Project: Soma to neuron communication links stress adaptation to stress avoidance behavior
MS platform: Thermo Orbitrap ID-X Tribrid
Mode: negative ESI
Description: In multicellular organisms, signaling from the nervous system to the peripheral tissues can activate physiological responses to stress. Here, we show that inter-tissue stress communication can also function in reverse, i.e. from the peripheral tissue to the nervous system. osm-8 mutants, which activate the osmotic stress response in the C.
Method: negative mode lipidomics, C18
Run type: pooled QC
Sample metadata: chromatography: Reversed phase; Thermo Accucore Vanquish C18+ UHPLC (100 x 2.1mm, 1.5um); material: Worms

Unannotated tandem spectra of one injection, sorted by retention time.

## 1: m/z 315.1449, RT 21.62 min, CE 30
#Product m/z|int
50.535|416
59.014|999
59.501|488
59.506|493
80.281|474
101.745|519
158.156|494
159.117|498

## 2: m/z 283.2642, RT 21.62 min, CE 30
#Product m/z|int
283.264|999
283.329|6
283.346|7

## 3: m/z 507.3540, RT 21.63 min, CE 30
#Product m/z|int
54.678|242
59.014|999
71.469|231
299.926|264

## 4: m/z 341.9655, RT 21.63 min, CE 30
#Product m/z|int
68.996|188
112.985|999
223.880|85
239.043|91
281.091|122

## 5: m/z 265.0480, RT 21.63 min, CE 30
#Product m/z|int
54.838|166
55.426|176
62.899|186
74.240|217
121.029|999

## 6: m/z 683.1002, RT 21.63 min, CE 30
#Product m/z|int
74.734|947
185.485|961
209.478|999
268.594|874
279.926|891
524.030|796

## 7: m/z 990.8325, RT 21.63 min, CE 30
#Product m/z|int
165.044|913
183.759|819
257.636|806
322.485|803
708.132|999

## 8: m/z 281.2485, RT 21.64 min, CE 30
#Product m/z|int
281.184|8
281.249|999
281.330|8

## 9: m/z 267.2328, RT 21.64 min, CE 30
#Product m/z|int
145.002|71
183.828|74
190.069|74
267.233|999

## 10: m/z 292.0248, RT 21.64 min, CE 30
#Product m/z|int
59.014|693
61.988|999
89.026|151
139.167|155
184.232|156
193.161|303
248.048|162
248.202|519

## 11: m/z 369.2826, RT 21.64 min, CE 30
#Product m/z|int
59.014|359
77.883|282
82.117|229
99.009|386
149.095|236
294.122|241
369.287|999

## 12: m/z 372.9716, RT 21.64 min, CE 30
#Product m/z|int
59.014|154
61.988|999
65.903|91
143.991|183
144.126|97
242.298|106
275.240|95

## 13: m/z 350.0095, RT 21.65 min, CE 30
#Product m/z|int
59.014|366
61.988|154
78.915|112
121.030|999
186.807|134
206.106|130

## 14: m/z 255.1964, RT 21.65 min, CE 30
#Product m/z|int
255.233|999

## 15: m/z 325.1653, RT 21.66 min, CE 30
#Product m/z|int
51.000|794
63.910|725
225.149|999

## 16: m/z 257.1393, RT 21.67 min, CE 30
#Product m/z|int
59.014|972
79.039|767
186.847|807
203.971|999

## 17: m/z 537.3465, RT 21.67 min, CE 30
#Product m/z|int
59.014|786
195.066|508
210.038|524
477.328|999

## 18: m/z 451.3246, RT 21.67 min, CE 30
#Product m/z|int
63.172|174
63.218|148
111.951|149
118.937|175
121.030|999

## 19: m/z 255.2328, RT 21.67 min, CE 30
#Product m/z|int
255.162|7
255.204|28
255.233|999
255.288|5
255.303|6

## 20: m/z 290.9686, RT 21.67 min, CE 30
#Product m/z|int
59.014|88
61.988|999
69.643|30
92.483|28
162.281|27
184.955|37

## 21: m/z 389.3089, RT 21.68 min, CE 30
#Product m/z|int
59.014|999

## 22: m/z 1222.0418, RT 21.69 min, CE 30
#Product m/z|int
134.746|53
255.233|999
283.265|342
339.556|53
499.389|57

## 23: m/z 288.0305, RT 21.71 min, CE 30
#Product m/z|int
59.014|999
185.962|31
203.973|150
227.973|159
228.981|48

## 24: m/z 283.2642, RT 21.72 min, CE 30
#Product m/z|int
283.264|999
283.330|6
283.346|8

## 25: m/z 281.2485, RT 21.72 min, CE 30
#Product m/z|int
116.972|5
281.249|999

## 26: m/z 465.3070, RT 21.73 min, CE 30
#Product m/z|int
59.014|999
176.066|126
248.307|102
337.106|101
405.288|266

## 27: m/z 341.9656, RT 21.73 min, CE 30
#Product m/z|int
61.989|119
68.996|140
84.705|84
112.985|999
168.540|97
218.726|86

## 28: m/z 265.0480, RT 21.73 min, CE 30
#Product m/z|int
52.134|149
55.249|149
67.567|154
75.272|159
106.391|165
112.985|152
121.029|999
150.728|149
151.249|149

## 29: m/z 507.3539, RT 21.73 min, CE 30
#Product m/z|int
59.014|999
128.079|259
154.903|280
447.333|361
495.233|262

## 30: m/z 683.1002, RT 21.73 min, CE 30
#Product m/z|int
111.970|844
126.116|794
364.012|756
372.426|847
533.485|999

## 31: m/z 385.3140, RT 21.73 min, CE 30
#Product m/z|int
65.026|496
98.854|507
138.824|478
161.870|468
179.107|442
369.284|999

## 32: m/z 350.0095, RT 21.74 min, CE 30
#Product m/z|int
53.519|125
59.014|359
62.195|130
77.789|141
79.699|152
97.611|132
104.133|132
121.029|999
176.283|124
183.628|128
306.459|138

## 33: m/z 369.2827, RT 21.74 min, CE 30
#Product m/z|int
53.027|179
55.022|178
99.009|436
141.017|269
226.745|165
369.281|999

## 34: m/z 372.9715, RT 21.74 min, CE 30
#Product m/z|int
59.014|209
61.988|999
143.993|198
282.970|144

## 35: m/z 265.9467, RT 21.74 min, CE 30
#Product m/z|int
70.490|767
89.561|685
121.030|999

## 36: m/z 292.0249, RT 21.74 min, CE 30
#Product m/z|int
59.014|488
61.988|999
64.999|142
169.835|129
193.160|216
248.202|290

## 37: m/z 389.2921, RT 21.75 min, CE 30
#Product m/z|int
59.014|999

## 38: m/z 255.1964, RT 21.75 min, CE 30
#Product m/z|int
255.233|999

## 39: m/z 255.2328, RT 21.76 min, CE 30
#Product m/z|int
255.162|6
255.204|29
255.233|999
255.288|5
255.303|7

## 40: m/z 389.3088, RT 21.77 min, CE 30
#Product m/z|int
59.014|999

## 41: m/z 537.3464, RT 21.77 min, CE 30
#Product m/z|int
59.014|999
214.990|428
239.237|517
311.890|460
477.327|749

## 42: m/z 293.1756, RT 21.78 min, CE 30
#Product m/z|int
58.035|103
60.036|95
61.988|290
104.880|103
141.937|113
192.116|178
193.160|999
236.105|197
249.185|492
269.241|107
293.178|530

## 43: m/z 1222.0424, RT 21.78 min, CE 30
#Product m/z|int
154.925|91
195.147|83
255.233|999
283.265|480
660.353|101
756.759|111

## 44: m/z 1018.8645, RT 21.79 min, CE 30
#Product m/z|int
152.509|724
180.264|826
190.806|746
221.662|943
650.797|999

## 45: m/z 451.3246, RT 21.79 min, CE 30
#Product m/z|int
73.030|145
78.104|134
95.930|134
121.029|999
204.988|139
251.725|149
264.902|142
278.122|173
353.086|127
448.917|139

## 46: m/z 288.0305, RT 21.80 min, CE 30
#Product m/z|int
59.014|999
185.962|35
203.973|145
227.973|153
228.980|45

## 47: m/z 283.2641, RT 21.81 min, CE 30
#Product m/z|int
283.264|999
283.330|6
283.346|7

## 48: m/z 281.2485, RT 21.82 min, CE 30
#Product m/z|int
116.972|6
281.249|999

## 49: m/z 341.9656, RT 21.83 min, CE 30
#Product m/z|int
61.988|142
68.996|153
69.159|83
112.985|999
226.715|85
330.446|87

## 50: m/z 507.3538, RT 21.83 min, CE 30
#Product m/z|int
58.879|177
59.014|999
81.510|197
162.540|195
220.228|171
226.757|175
245.325|183
327.647|197

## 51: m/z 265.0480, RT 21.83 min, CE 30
#Product m/z|int
66.808|172
69.734|142
72.381|150
94.079|172
115.596|168
121.030|999

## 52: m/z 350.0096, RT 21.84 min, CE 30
#Product m/z|int
59.014|415
66.931|210
121.029|999
219.986|249

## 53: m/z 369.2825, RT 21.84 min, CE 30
#Product m/z|int
59.014|422
99.009|527
340.311|196
369.281|999

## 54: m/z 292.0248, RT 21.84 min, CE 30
#Product m/z|int
59.014|373
61.988|999
62.985|129
248.202|464

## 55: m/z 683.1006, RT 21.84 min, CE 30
#Product m/z|int
210.984|804
211.663|999
332.466|935
367.029|928

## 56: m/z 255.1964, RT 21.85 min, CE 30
#Product m/z|int
255.163|7
255.233|999

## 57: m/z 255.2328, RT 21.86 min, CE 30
#Product m/z|int
255.162|7
255.205|28
255.233|999
255.288|5
255.303|7

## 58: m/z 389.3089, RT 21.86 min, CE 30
#Product m/z|int
59.014|999

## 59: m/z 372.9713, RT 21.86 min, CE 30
#Product m/z|int
59.014|141
61.988|999
101.938|114
128.096|110
143.991|269

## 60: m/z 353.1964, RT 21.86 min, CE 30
#Product m/z|int
353.343|985
459.541|694
697.831|772
729.643|693
2040.507|743
4198.114|999

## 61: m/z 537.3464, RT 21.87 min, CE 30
#Product m/z|int
59.014|999
105.199|576
128.413|607
399.457|504
477.331|795

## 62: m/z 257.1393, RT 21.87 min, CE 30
#Product m/z|int
101.989|755
143.952|999

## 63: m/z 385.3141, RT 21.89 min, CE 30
#Product m/z|int
59.014|470
260.011|366
369.284|999
385.317|625

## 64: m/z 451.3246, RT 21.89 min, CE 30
#Product m/z|int
51.955|128
73.903|115
121.029|999
341.345|116

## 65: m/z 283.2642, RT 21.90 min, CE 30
#Product m/z|int
283.264|999
283.329|5
283.347|8

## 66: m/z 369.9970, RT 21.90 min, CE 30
#Product m/z|int
59.014|999
99.009|319

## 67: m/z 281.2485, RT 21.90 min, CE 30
#Product m/z|int
116.972|10
281.249|999

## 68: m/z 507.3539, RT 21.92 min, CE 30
#Product m/z|int
59.014|999
64.822|160
112.989|147
145.521|154
447.339|204

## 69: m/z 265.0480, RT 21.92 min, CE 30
#Product m/z|int
63.091|119
76.965|105
121.029|999

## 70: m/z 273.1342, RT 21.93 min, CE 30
#Product m/z|int
59.014|685
106.932|512
205.877|527
273.136|999

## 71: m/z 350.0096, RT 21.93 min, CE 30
#Product m/z|int
59.014|378
61.989|174
97.087|146
121.029|999
152.116|133
295.821|134

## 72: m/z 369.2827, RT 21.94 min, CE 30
#Product m/z|int
57.080|165
59.014|453
61.018|177
99.009|341
141.017|315
151.916|146
152.953|160
302.044|162
369.285|999

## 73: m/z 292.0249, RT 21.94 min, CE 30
#Product m/z|int
51.954|127
59.014|586
61.988|999
193.160|277
232.978|166
248.203|451
260.183|140

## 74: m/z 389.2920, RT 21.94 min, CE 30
#Product m/z|int
59.014|999

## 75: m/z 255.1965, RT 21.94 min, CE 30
#Product m/z|int
255.163|8
255.233|999

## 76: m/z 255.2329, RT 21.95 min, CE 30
#Product m/z|int
255.162|7
255.233|999
255.287|5
255.304|8

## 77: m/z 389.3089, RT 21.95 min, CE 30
#Product m/z|int
59.014|999
100.934|25

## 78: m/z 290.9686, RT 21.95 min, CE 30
#Product m/z|int
59.014|62
61.988|999
99.008|27
184.955|44

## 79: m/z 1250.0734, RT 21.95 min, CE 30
#Product m/z|int
201.925|233
230.016|256
255.234|930
283.264|999

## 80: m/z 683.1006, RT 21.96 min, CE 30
#Product m/z|int
96.395|838
103.088|940
115.170|957
164.320|999

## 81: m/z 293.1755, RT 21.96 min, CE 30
#Product m/z|int
61.988|246
71.990|108
88.070|102
91.935|115
118.080|97
193.160|999
249.184|531
293.178|509

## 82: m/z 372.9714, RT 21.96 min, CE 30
#Product m/z|int
59.014|122
61.988|999
143.992|147
220.040|138
243.868|113

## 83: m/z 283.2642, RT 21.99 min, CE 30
#Product m/z|int
283.183|7
283.198|6
283.264|999
283.330|5
283.346|8

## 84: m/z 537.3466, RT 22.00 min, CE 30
#Product m/z|int
59.014|999
183.013|644
381.313|713
477.327|816

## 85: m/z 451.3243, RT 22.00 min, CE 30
#Product m/z|int
50.505|108
63.329|129
73.669|124
86.594|150
121.030|999
144.485|135

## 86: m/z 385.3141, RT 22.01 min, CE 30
#Product m/z|int
68.055|332
154.922|340
369.284|999
385.313|847

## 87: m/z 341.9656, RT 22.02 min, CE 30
#Product m/z|int
59.024|103
61.988|154
74.996|85
112.985|999
175.968|103

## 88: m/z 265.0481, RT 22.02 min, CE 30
#Product m/z|int
121.029|999
146.022|185
162.874|159

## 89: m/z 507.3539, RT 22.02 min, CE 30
#Product m/z|int
59.014|999
84.153|221
96.275|274
142.658|230
147.624|242
447.328|312

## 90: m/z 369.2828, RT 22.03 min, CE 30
#Product m/z|int
56.984|153
59.014|279
99.009|352
185.963|165
206.007|151
344.362|169
369.283|999

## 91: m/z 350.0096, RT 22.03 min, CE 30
#Product m/z|int
59.014|379
112.153|169
121.029|999
132.829|167
143.944|232
338.794|195
